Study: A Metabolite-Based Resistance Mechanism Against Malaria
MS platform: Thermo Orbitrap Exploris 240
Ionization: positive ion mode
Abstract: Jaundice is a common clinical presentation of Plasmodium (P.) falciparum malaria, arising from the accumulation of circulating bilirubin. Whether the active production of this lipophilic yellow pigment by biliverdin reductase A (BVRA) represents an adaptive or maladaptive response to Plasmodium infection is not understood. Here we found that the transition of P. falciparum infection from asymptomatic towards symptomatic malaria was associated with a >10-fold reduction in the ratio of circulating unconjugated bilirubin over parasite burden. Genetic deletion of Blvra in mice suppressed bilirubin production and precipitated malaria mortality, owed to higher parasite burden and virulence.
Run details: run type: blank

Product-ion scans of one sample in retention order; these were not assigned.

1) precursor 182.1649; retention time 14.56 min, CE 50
129.629, int 100

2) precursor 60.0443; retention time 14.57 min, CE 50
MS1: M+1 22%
60.044, int 100
43.018, int 38
42.034, int 3

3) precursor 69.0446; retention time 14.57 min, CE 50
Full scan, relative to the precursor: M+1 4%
69.045, int 100
55.463, int 12
56.955, int 10
49.648, int 10

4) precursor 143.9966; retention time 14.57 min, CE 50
72.081, int 100
138.041, int 48
76.115, int 47
82.036, int 45
97.683, int 44
57.644, int 43

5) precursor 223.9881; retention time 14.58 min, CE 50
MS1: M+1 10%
124.145, int 100
56.092, int 80

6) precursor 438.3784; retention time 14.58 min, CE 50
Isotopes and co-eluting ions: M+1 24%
89.060, int 100
78.372, int 85
51.821, int 67
52.308, int 61
52.535, int 60
54.995, int 57

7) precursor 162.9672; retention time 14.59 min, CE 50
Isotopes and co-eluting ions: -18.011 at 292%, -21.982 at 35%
52.456, int 100
147.371, int 98
83.665, int 98
139.188, int 92

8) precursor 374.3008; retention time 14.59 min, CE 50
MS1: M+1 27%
140.836, int 100
329.294, int 97
134.923, int 96
95.081, int 91

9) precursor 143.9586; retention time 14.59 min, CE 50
72.081, int 100
98.675, int 45
58.508, int 36

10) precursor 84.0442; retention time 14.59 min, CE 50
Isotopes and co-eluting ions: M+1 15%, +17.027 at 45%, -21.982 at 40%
84.045, int 100
42.034, int 38
41.144, int 25
45.168, int 23

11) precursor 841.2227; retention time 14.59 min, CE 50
110.072, int 100
198.919, int 66
118.153, int 65
212.928, int 59

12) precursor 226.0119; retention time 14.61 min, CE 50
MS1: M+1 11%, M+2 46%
93.061, int 100
150.726, int 96
79.931, int 89
84.967, int 85

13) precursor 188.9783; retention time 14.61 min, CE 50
51.236, int 100
47.704, int 95

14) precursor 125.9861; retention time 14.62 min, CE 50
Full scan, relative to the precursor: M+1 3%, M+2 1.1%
84.959, int 100
115.458, int 42
115.937, int 41
116.710, int 37

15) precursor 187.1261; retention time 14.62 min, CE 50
119.975, int 100
118.967, int 54
141.983, int 26
100.957, int 22
142.991, int 22
100.967, int 19
158.999, int 16
114.140, int 16
52.056, int 15

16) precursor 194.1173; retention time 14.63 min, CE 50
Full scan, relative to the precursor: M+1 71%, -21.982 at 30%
135.044, int 100
194.118, int 72
58.065, int 28
107.049, int 24
100.892, int 7

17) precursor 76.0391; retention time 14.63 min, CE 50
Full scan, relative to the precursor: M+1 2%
76.039, int 100
58.065, int 39
55.633, int 29

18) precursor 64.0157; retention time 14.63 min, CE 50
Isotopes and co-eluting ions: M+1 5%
60.147, int 100
57.886, int 98

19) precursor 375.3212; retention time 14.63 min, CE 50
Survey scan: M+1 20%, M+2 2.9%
107.336, int 100
86.135, int 94
124.404, int 93
135.025, int 88
72.564, int 86
152.413, int 85
357.500, int 82
129.306, int 81
82.345, int 81
75.749, int 81
153.683, int 80
54.214, int 78

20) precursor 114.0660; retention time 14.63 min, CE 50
44.049, int 100
114.066, int 88
72.081, int 18
86.060, int 13
58.935, int 11

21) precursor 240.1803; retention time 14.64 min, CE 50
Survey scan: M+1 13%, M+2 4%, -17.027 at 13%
132.683, int 100
94.806, int 98
114.047, int 98
66.682, int 93

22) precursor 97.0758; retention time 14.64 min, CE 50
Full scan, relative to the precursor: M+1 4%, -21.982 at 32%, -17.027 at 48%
97.076, int 100
48.475, int 9

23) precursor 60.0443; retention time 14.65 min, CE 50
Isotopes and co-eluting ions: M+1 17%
60.044, int 100
43.018, int 33
42.034, int 2

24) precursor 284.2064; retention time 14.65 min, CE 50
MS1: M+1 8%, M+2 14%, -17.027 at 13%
257.323, int 100
134.094, int 100
51.948, int 93
65.075, int 88

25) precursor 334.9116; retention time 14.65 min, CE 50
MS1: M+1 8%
76.416, int 100
66.015, int 97
57.961, int 93
62.661, int 93
58.345, int 92
57.619, int 87

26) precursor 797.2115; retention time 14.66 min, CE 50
110.072, int 100
524.623, int 99
144.887, int 94
102.135, int 91

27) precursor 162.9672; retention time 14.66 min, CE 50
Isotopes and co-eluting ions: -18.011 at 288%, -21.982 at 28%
68.145, int 100
40.300, int 96
120.735, int 85
48.576, int 81

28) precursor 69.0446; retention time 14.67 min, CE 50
69.045, int 100
51.640, int 8

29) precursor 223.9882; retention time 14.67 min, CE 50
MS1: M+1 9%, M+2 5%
51.920, int 100
94.435, int 93
59.744, int 90
142.722, int 80

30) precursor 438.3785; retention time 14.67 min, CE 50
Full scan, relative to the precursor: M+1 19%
53.256, int 100
168.981, int 88
94.099, int 86
92.753, int 85
392.009, int 84
69.227, int 79

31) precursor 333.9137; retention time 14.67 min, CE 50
91.054, int 100
92.058, int 57
58.065, int 35

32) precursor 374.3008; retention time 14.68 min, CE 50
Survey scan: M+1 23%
291.537, int 100
339.591, int 89
257.039, int 88
68.531, int 83

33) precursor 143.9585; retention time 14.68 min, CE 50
72.081, int 100
57.070, int 48
50.079, int 39
60.952, int 39

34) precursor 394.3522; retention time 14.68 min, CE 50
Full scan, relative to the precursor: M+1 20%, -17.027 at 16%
308.415, int 100
113.861, int 87
236.339, int 85
57.506, int 79
93.723, int 75

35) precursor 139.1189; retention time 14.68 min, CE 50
92.110, int 100
111.092, int 98
121.040, int 92
98.096, int 83
61.072, int 56
100.861, int 55
134.859, int 54
87.934, int 52

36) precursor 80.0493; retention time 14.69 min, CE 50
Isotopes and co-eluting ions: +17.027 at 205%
80.050, int 100

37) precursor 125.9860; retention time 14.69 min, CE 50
84.960, int 100
116.489, int 65
42.959, int 64
87.341, int 64
44.645, int 60
121.504, int 59
58.558, int 55

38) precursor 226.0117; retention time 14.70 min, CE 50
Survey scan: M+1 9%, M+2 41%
112.922, int 100
59.142, int 91
102.833, int 90
55.706, int 82

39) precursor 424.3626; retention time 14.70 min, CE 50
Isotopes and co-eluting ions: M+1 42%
52.812, int 100
87.718, int 100
55.622, int 88

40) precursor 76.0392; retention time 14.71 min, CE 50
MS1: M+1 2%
76.039, int 100
56.602, int 49
67.312, int 49
45.713, int 46
44.154, int 44

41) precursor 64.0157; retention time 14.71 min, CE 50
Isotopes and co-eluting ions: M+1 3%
47.232, int 100

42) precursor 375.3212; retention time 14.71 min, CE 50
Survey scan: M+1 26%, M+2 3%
77.179, int 100
92.659, int 97
115.147, int 91
94.836, int 89
57.507, int 87
91.578, int 87
100.122, int 83
122.504, int 78

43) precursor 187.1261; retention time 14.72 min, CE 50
119.975, int 100
118.968, int 56
59.940, int 21
46.065, int 21
100.957, int 21
91.947, int 19

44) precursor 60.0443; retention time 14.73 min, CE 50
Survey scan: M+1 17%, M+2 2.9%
60.044, int 100
43.018, int 36
42.034, int 2

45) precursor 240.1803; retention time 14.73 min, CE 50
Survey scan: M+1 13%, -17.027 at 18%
80.411, int 100
98.854, int 93
59.307, int 86

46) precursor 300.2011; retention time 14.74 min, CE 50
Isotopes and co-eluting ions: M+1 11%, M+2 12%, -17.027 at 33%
97.088, int 100
94.868, int 88
84.967, int 86
58.959, int 73

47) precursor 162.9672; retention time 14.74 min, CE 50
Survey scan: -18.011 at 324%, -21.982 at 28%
44.246, int 100
116.192, int 92
57.675, int 86
79.833, int 82

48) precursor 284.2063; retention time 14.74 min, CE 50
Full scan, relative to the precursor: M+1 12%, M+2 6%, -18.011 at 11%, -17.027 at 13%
64.755, int 100
63.139, int 98
74.494, int 94

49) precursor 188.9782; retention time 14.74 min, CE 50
107.647, int 100
47.758, int 98
168.361, int 97
43.744, int 92

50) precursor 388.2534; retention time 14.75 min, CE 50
76.596, int 100
227.584, int 82
81.415, int 76
100.864, int 74

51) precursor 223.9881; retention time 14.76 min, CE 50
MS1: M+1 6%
77.120, int 100
162.305, int 83
51.276, int 83

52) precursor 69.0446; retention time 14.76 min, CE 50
69.045, int 100
54.214, int 11
41.047, int 10
40.512, int 10
46.919, int 10
51.068, int 9

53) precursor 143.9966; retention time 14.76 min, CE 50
72.081, int 100
76.432, int 52
109.497, int 51

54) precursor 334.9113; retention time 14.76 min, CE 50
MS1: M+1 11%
51.432, int 100
302.772, int 88
70.684, int 80

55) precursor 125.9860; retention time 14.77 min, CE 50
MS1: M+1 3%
82.956, int 100
100.188, int 87
59.607, int 84
54.313, int 83
42.617, int 74
41.195, int 68

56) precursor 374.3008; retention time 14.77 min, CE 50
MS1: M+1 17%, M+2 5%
71.450, int 100
331.744, int 98
146.002, int 97
71.295, int 94
95.021, int 92
59.411, int 91
57.293, int 88
62.594, int 87
237.645, int 84
71.224, int 83
76.417, int 83

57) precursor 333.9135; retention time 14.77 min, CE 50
91.054, int 100
58.065, int 74
92.057, int 56
241.272, int 46

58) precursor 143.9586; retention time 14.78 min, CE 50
72.081, int 100
56.645, int 72

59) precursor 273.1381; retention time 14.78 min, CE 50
180.082, int 100
95.279, int 80
217.947, int 71
146.177, int 64
223.596, int 59

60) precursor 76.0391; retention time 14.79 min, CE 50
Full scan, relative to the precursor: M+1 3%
76.039, int 100
50.204, int 39

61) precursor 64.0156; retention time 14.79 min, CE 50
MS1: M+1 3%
45.957, int 100
53.887, int 93
41.193, int 93
54.127, int 92
53.868, int 90
56.417, int 88
57.394, int 87
51.512, int 86
52.582, int 86
57.653, int 86
48.599, int 85
42.311, int 85
43.570, int 85
60.483, int 84
51.724, int 84
44.916, int 82
46.957, int 76
50.915, int 71

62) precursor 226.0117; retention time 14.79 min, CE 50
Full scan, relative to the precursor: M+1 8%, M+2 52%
57.914, int 100
132.130, int 100
158.136, int 98
75.031, int 96

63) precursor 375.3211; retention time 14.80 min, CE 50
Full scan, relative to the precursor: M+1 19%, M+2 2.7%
92.382, int 100
115.376, int 95
195.220, int 91
74.470, int 89
100.268, int 82
63.914, int 79
77.959, int 79
154.265, int 72

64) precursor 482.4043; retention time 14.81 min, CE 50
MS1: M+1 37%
89.059, int 100
102.139, int 87
55.646, int 86
112.238, int 82
97.282, int 80
93.058, int 78
58.573, int 77
58.625, int 71
75.773, int 71

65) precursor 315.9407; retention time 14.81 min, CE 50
128.641, int 100
72.846, int 97
151.356, int 96
224.981, int 91
194.147, int 89

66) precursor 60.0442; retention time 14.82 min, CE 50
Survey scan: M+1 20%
60.044, int 100
43.018, int 35
42.034, int 2

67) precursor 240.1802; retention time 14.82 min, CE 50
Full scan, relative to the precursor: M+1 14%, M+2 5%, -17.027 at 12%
78.548, int 100
62.405, int 67
89.803, int 65

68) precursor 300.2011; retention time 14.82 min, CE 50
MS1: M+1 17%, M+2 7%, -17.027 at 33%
223.994, int 100
256.730, int 81
95.649, int 78
155.867, int 75
109.305, int 73

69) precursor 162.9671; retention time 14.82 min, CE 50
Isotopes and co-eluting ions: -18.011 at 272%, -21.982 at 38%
55.782, int 100
114.772, int 98
126.257, int 98
94.633, int 96
93.577, int 93
159.682, int 91
78.840, int 84

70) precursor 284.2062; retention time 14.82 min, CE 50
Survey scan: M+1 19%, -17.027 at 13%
274.054, int 100
54.430, int 90
113.975, int 88

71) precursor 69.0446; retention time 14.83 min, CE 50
69.045, int 100
40.808, int 10
43.279, int 9
61.458, int 9
47.044, int 9
64.418, int 9
40.389, int 9
56.708, int 9
50.359, int 8
43.638, int 8
63.833, int 8
59.920, int 8
48.598, int 8
42.791, int 8
49.913, int 8
47.777, int 8
65.630, int 8
64.588, int 8

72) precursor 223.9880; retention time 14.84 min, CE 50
96.938, int 100
154.277, int 82

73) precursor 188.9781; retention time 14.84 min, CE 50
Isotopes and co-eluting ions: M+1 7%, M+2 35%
88.100, int 100
45.370, int 85
148.727, int 84

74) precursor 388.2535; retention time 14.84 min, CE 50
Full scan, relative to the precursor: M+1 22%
274.769, int 100
63.842, int 95
267.899, int 91
106.649, int 90
173.778, int 84
53.628, int 76
